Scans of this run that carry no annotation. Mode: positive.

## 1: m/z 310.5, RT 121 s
59.1   3
69.1   1
85.1   1
132.2   2
135.2   3
137.2   1
155.1   1
161.3   4
173.5   3
177.2   1
185.1   1
236.3   3
237.3   2
265.4   2
278.4   13
292.4   2
292.5   2
293.4   9
293.8   1
310.4   5
310.5   100
310.5   23
310.5   59
310.5   6

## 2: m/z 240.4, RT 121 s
69.1   3
71.1   7
81.1   8
85.1   5
87.1   12
97.1   4
99.1   17
114.1   3
120.2   18
127.2   10
130.1   4
142.2   6
146.8   4
146.9   3
146.9   3
159.2   26
176.2   3
180.3   6
191.3   12
194.3   6
208.3   3
222.3   7
222.4   11
240.3   9
240.4   23
240.4   9
240.4   100
240.4   41

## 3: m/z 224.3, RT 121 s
57.0   6
58.1   6
60.1   3
73.0   9
79.1   9
91.0   7
91.1   6
93.2   28
95.1   4
114.1   100
119.2   3
121.2   11
132.1   59
133.1   3
142.1   36
155.1   6
156.1   10
160.1   63
164.3   2
165.2   15
178.1   5
183.2   5
201.2   4
206.3   3
224.3   5
224.4   53
224.4   77
224.4   3

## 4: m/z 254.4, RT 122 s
85.0   1
87.1   2
91.1   2
123.2   2
127.2   1
151.2   1
168.3   6
173.1   1
173.5   3
180.3   3
198.3   24
213.0   1
222.3   2
231.2   1
236.3   3
236.4   3
236.4   11
237.4   2
254.4   5
254.4   2
254.4   17
254.4   100
254.5   12

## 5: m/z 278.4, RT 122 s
85.1   1
97.1   1
116.2   1
127.2   1
136.2   1
149.2   2
214.1   1
214.2   1
214.2   1
215.2   1
219.3   9
232.2   1
232.3   1
233.3   1
246.4   1
260.3   2
261.4   3
278.4   4
278.4   18
278.5   100
278.5   3

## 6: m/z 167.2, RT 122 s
55.1   5
57.0   8
57.1   8
79.1   8
83.1   3
85.0   100
91.1   3
93.2   8
95.1   4
103.1   24
107.2   4
107.2   11
109.2   5
121.1   8
121.1   2
121.2   5
126.1   3
139.2   6
144.1   5
149.2   5
149.2   8
150.0   1
152.0   1
167.2   2
167.2   7
167.2   8
167.3   4
167.3   9

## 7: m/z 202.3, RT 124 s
55.1   8
55.1   35
59.1   20
69.1   7
72.9   6
83.1   100
85.0   13
86.1   37
98.2   20
110.2   24
111.2   39
125.2   30
128.2   36
142.2   22
150.8   6
151.0   6
157.1   7
173.5   21
202.3   56
202.3   26
202.3   36
202.3   19
202.4   22

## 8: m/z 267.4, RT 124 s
55.1   5
59.1   14
81.2   8
85.1   6
89.1   8
95.2   8
99.1   4
113.2   14
117.2   10
119.2   7
145.2   17
146.9   6
146.9   4
147.2   8
173.5   9
217.1   4
249.4   27
267.4   8
267.4   100
267.4   28
267.4   38
267.5   13

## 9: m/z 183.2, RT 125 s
57.0   14
67.1   3
73.0   20
81.2   4
91.0   9
95.1   2
95.2   6
99.1   2
105.2   2
109.1   2
109.2   3
114.1   100
119.1   8
121.2   2
123.2   15
124.2   8
132.1   54
137.1   2
137.2   3
142.1   12
142.1   2
151.2   3
155.1   7
160.1   21
165.3   3
173.5   4
183.3   4
183.3   4

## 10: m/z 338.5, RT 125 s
69.1   3
70.1   5
74.1   10
85.1   3
87.1   8
97.1   4
98.2   7
128.2   8
130.2   23
146.2   55
160.3   13
173.5   11
288.4   7
306.5   35
321.4   8
321.5   8
338.5   11
338.5   36
338.5   100
338.6   7

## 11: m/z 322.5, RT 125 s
85.1   1
123.2   4
126.2   2
138.2   7
144.2   1
168.2   2
173.5   3
186.3   2
192.4   2
214.1   1
263.4   2
277.4   2
305.4   3
305.5   3
322.4   5
322.5   3
322.5   19
322.5   100

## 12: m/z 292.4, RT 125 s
88.2   3
94.0   1
96.2   7
99.1   2
127.2   2
154.9   1
159.2   4
164.0   1
173.5   5
198.8   1
228.4   2
232.3   2
246.4   2
247.4   2
251.1   2
251.3   2
256.4   2
274.4   3
274.4   22
275.4   6
292.4   13
292.4   100
292.5   47

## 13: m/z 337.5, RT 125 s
85.1   5
99.1   7
115.2   4
127.2   8
130.2   12
146.2   29
146.8   3
160.3   6
173.5   7
215.1   4
228.3   4
233.2   5
259.4   8
273.1   3
275.4   10
291.4   6
301.4   12
305.4   9
306.5   25
319.4   25
337.4   11
337.5   100
337.5   60
337.6   14

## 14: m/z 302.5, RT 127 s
62.1   6
67.1   2
70.1   1
81.2   8
84.2   4
95.2   1
101.1   1
102.2   100
103.2   2
123.2   25
128.2   4
173.5   1
184.4   2
238.1   1
302.4   6
302.5   2
302.5   6
302.5   73

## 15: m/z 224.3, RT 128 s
57.0   10
58.1   5
60.1   3
73.0   7
79.1   5
91.0   3
91.1   4
93.2   23
95.1   2
98.1   9
114.1   100
115.1   2
119.1   2
121.2   8
132.1   16
138.1   2
142.1   53
156.1   4
160.1   23
164.3   2
165.2   15
173.5   2
201.2   2
206.3   2
206.4   2
224.3   12
224.4   40
224.4   65

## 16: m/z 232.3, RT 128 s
69.1   2
83.1   9
84.1   13
85.1   33
96.1   7
98.2   24
99.1   19
105.1   3
106.1   8
111.2   11
126.2   13
128.2   16
138.2   22
140.2   18
146.8   3
150.1   5
150.1   7
154.2   4
165.3   8
168.1   5
192.1   3
196.3   9
215.3   3
232.3   3
232.3   8
232.4   100
232.4   16
232.4   22

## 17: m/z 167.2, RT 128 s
55.1   5
57.0   9
57.1   7
64.1   1
75.1   4
79.1   7
81.2   4
85.0   100
93.2   7
95.1   5
103.1   27
107.2   4
107.2   12
109.2   6
121.1   9
121.1   2
121.2   4
121.2   5
126.1   5
139.2   7
144.1   6
149.2   3
149.2   8
161.1   1
167.2   7
167.2   6
167.3   9

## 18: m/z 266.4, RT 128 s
75.1   1
138.3   2
161.3   2
164.3   3
173.5   3
192.1   1
206.3   3
207.1   1
221.3   2
222.4   4
248.3   2
248.4   2
248.4   3
249.4   4
266.4   5
266.4   8
266.4   21
266.4   100
266.5   13

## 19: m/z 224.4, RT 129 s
57.0   8
58.1   6
60.1   3
73.0   10
79.1   8
91.0   5
91.1   5
93.2   29
95.1   2
114.1   100
119.2   3
121.2   12
132.1   51
133.1   3
142.1   33
155.1   5
156.1   6
160.1   54
165.2   19
173.5   6
178.1   4
183.2   5
201.2   4
206.3   2
206.3   3
224.3   18
224.4   56
224.4   68

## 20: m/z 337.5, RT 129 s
95.2   41
122.2   100
127.2   26
129.2   36
130.2   23
146.9   38
160.3   49
173.5   44
175.2   34
178.3   40
223.3   76
276.4   33
294.4   42
295.4   36
304.4   44
316.7   25
321.4   74
322.4   70
322.4   40
322.4   66

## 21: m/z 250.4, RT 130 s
97.0   2
99.1   2
105.1   7
124.1   3
173.5   5
186.2   1
190.3   4
190.3   5
204.3   8
204.3   5
205.3   5
218.3   5
227.2   2
232.3   24
232.3   8
232.4   6
233.3   4
250.3   8
250.4   26
250.4   4
250.4   100
250.4   46

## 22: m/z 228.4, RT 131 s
56.1   3
81.2   5
102.1   3
109.2   4
112.2   22
114.1   5
115.1   4
119.1   4
120.1   5
123.2   4
126.1   4
136.2   4
146.2   3
152.3   17
164.1   10
168.3   7
173.5   8
187.1   3
188.1   5
210.3   5
210.4   6
228.3   3
228.3   8
228.3   39
228.3   12
228.4   14
228.4   100
228.5   12

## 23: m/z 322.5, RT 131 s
69.1   1
78.9   1
85.1   1
123.2   5
127.2   1
128.1   1
138.2   2
173.5   2
192.4   3
261.4   1
263.4   1
267.8   1
277.4   2
290.4   2
291.4   1
304.5   2
305.4   4
305.5   2
322.4   7
322.5   3
322.5   18
322.5   100

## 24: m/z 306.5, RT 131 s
83.2   2
96.2   14
119.2   3
137.2   4
139.2   1
173.5   3
191.3   3
215.1   1
228.4   4
245.4   3
256.4   4
263.4   3
274.4   21
275.4   2
289.4   5
302.7   1
306.4   12
306.5   100
306.5   20

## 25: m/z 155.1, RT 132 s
53.1   4
55.1   3
55.1   4
67.1   13
69.1   3
73.0   100
73.1   7
81.1   3
81.2   9
85.1   4
91.0   89
95.1   15
95.2   4
97.1   5
109.1   18
109.2   9
109.2   6
114.1   100
114.2   23
127.2   9
132.1   60
137.2   3
137.2   4
155.1   5
155.2   4
155.2   9
155.2   20
155.3   14

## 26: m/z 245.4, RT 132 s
55.1   3
69.1   18
79.1   9
83.2   4
93.2   5
96.2   8
97.2   6
114.2   100
115.1   4
115.2   4
132.2   23
133.1   2
146.9   3
153.2   4
154.2   2
177.1   10
205.2   3
227.4   15
228.4   71
245.3   5
245.4   10
245.4   17
245.4   88

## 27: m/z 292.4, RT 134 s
113.2   27
125.0   19
132.1   14
141.2   45
158.8   15
164.3   24
173.3   22
173.5   40
179.2   40
180.2   44
212.1   100
217.3   31
230.2   19
232.3   23
234.3   36
235.3   35
249.4   29
250.4   23
262.4   30
263.4   55
276.4   26
276.4   34
277.4   74

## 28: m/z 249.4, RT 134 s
85.0   8
103.1   3
105.1   3
124.1   5
127.2   4
144.1   5
146.8   5
146.9   3
173.5   6
176.3   8
185.2   6
188.1   3
188.3   6
189.3   7
203.3   17
209.2   3
217.3   13
231.3   7
231.3   49
231.4   28
232.3   8
232.3   5
249.3   4
249.3   10
249.4   100
249.4   5
249.4   31
249.4   15

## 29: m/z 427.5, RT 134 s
85.2   2
101.2   3
111.2   3
129.2   4
147.2   2
154.2   1
173.5   2
197.3   1
212.3   2
239.3   2
244.3   2
269.4   40
270.4   4
271.4   16
285.4   2
299.4   5
300.4   2
392.5   1
393.5   1
411.5   1
427.5   100
427.6   2
427.6   3

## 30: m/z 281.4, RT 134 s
85.0   3
85.1   2
173.5   6
176.3   5
179.3   6
193.3   12
194.1   3
207.3   7
217.2   2
219.4   7
235.4   4
237.4   5
245.4   13
249.4   4
263.4   5
263.4   22
264.4   4
281.4   15
281.4   100
281.5   19

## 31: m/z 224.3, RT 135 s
57.0   8
58.1   6
60.1   4
73.0   13
79.1   9
91.0   7
91.1   6
93.2   34
95.1   3
114.1   100
119.2   3
121.2   11
132.1   56
142.1   35
155.1   6
156.1   7
160.1   59
164.2   3
165.2   22
173.5   5
178.1   4
183.2   5
192.3   4
201.2   4
206.3   3
224.3   20
224.4   58
224.4   41

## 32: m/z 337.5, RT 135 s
85.1   4
130.2   6
173.5   10
173.5   5
188.2   3
231.3   5
232.3   4
233.2   9
241.3   7
259.4   6
271.0   4
273.4   5
277.4   6
292.4   6
301.4   10
305.4   7
319.4   27
320.4   5
320.4   9
337.5   100
337.5   55
337.6   13

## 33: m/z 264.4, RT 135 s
65.1   3
84.1   3
112.2   4
123.2   2
126.2   3
131.1   3
146.9   1
173.1   3
190.3   3
203.2   2
204.3   6
214.3   3
218.3   3
232.3   4
246.4   8
246.4   5
247.4   6
264.3   3
264.4   55
264.4   100
264.5   20

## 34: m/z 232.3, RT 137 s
69.1   7
83.1   9
84.1   8
85.1   7
87.1   14
98.2   9
99.1   23
106.1   8
111.2   10
126.2   12
138.2   9
140.2   11
150.1   5
150.1   5
152.2   11
154.2   3
165.3   9
168.1   3
173.5   9
192.1   2
232.3   8
232.4   100
232.4   9
232.4   17

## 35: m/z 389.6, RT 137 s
86.2   9
101.2   8
103.0   6
141.2   10
143.1   6
146.8   7
149.2   7
173.5   11
184.0   6
214.3   6
263.4   8
301.4   31
327.4   13
354.4   11
355.5   18
373.5   13
374.5   8
389.5   35
389.5   32
389.6   19
389.6   100
389.6   9
389.6   17

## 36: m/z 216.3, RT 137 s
70.1   10
81.1   7
85.1   11
98.2   84
113.1   2
113.2   32
124.2   23
125.2   19
134.1   4
140.2   44
142.2   20
152.1   7
154.3   13
156.3   41
166.3   13
172.3   12
175.1   2
184.3   16
193.2   3
216.3   11
216.3   100
216.4   16

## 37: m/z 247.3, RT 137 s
62.0   2
76.1   2
109.9   2
129.2   7
141.2   6
143.2   6
147.2   4
155.2   14
157.2   37
173.3   6
173.5   6
174.3   17
183.3   6
185.2   7
195.9   2
201.3   42
201.3   16
205.3   2
225.1   3
229.3   3
229.3   66
247.3   45
247.4   100
247.4   26
247.4   24

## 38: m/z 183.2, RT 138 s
57.0   12
67.1   3
73.0   17
79.1   2
81.2   3
91.0   10
95.1   3
95.2   5
105.2   3
109.1   2
109.2   3
114.1   100
119.1   9
123.2   13
132.1   53
137.1   2
137.2   4
142.1   10
142.1   3
151.2   4
155.1   6
160.1   18
165.3   3
173.5   3
183.2   2
183.3   2
183.3   5
183.3   3

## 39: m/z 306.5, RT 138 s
96.2   18
119.2   2
137.2   3
159.2   1
163.2   2
183.1   1
191.3   3
218.3   2
228.4   3
245.4   2
256.4   4
258.4   3
274.4   19
278.4   2
289.4   5
306.4   20
306.5   100
306.5   22

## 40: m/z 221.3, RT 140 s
71.0   1
77.0   1
91.1   2
112.1   5
119.2   2
130.1   2
140.1   1
140.1   1
142.0   1
146.2   16
158.1   2
161.3   4
163.2   7
164.3   6
173.5   4
175.3   21
188.3   3
198.2   1
203.3   2
203.3   36
221.3   11
221.3   100
221.4   2
221.4   3
221.4   4

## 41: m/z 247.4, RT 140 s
64.9   2
85.0   2
105.1   2
110.1   2
129.2   7
141.2   5
143.2   7
155.2   18
157.2   36
165.8   1
173.3   5
173.5   5
174.3   21
183.3   9
185.2   9
199.1   2
201.3   40
201.3   16
209.1   2
225.2   3
229.3   3
229.3   74
247.1   2
247.3   47
247.4   100
247.4   23
247.4   23

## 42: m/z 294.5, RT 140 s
60.0   1
66.9   1
68.0   1
80.0   1
101.2   3
113.2   2
129.0   1
145.2   2
146.8   2
169.2   2
173.5   3
179.2   4
180.2   4
206.3   2
212.2   7
217.3   2
220.4   3
230.2   2
245.3   2
253.4   3
263.4   7
276.4   3
277.4   12
294.4   2
294.4   19
294.5   100
294.5   27

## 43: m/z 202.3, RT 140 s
54.1   17
69.1   3
84.1   8
95.2   30
96.2   8
107.2   8
111.2   48
124.2   11
125.2   8
128.2   8
132.1   2
133.1   2
142.2   9
159.2   5
202.3   100
202.3   27
202.3   8
202.3   9
202.3   11
202.3   7

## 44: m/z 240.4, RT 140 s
130.1   2
134.2   3
135.2   3
149.1   2
149.2   7
158.1   4
162.3   5
163.2   6
166.3   14
173.5   6
176.3   19
180.3   5
181.3   7
182.3   84
204.3   14
208.3   3
222.3   15
223.3   18
240.4   38
240.4   7
240.4   54
240.4   100

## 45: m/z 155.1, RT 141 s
55.1   3
55.1   4
67.1   11
73.0   89
73.1   6
79.1   3
81.2   8
85.1   4
91.0   80
95.1   4
95.1   23
95.2   5
109.1   17
109.2   9
109.2   5
111.2   4
114.1   100
114.2   23
123.1   3
127.2   8
132.1   56
137.2   13
150.1   3
155.1   5
155.2   4
155.2   5
155.2   21
155.3   14

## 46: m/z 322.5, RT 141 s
115.2   28
160.0   8
173.5   28
181.0   9
192.3   100
193.3   16
220.3   14
262.4   14
265.4   13
273.1   9
275.4   18
279.4   20
283.4   21
289.4   17
306.4   14
306.4   14
306.5   18
307.4   15
307.4   76

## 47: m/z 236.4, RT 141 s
133.1   4
137.1   3
146.8   3
149.2   3
154.1   2
155.1   5
159.3   4
162.3   4
172.3   18
173.1   2
173.1   13
174.3   4
177.1   3
192.3   3
195.3   3
196.2   3
200.3   27
204.3   3
208.2   2
214.1   2
218.3   8
218.3   5
218.3   31
236.2   4
236.3   14
236.4   100
236.4   67
236.4   8

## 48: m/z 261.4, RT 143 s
61.1   20
67.1   5
69.1   2
71.1   6
72.2   3
75.1   4
81.1   2
81.2   4
87.1   4
93.2   6
95.2   49
105.1   2
107.2   3
119.2   5
129.2   2
137.2   4
159.3   4
173.5   3
215.3   3
229.3   5
243.4   13
261.4   27
261.4   100

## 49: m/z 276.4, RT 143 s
57.1   7
69.1   7
72.2   6
81.2   6
87.1   11
99.1   6
119.1   19
149.2   64
172.1   15
173.5   15
201.2   32
203.3   4
205.3   7
216.1   26
216.3   8
217.3   6
219.3   100
219.3   7
220.3   4
233.4   16
234.2   4
234.3   6
247.4   9
261.3   7
261.4   35
262.4   21

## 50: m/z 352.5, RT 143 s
74.1   6
85.1   8
88.2   16
98.2   6
118.2   9
124.2   6
142.2   9
146.8   4
146.9   4
160.3   100
174.3   18
311.4   7
320.5   34
335.5   27
352.5   10
352.5   9
352.5   72
352.5   17
352.6   45

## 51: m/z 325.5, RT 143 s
72.1   5
75.1   7
84.1   11
93.1   14
97.1   5
136.2   18
165.2   10
173.5   9
173.5   15
182.3   18
193.3   15
237.3   8
279.4   10
284.6   10
307.4   31
308.4   7
308.4   23
325.5   87
325.5   100
325.5   18
325.6   10

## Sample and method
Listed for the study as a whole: Synechococcus, environmental samples
Mass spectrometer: Orbitrap ID-X
Preparation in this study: Solid-phase extraction (PPL) of marine DOM and algal extracts; LC-MS/MS on Orbitrap ID-X, positive mode, data-dependent MS2.
Extract: PPL solid-phase extraction
Material: marine dissolved organic matter
Method: Orbitrap ID-X, positive mode, MS2
Title: DOM Interlab-LCMS 2021 - lab13
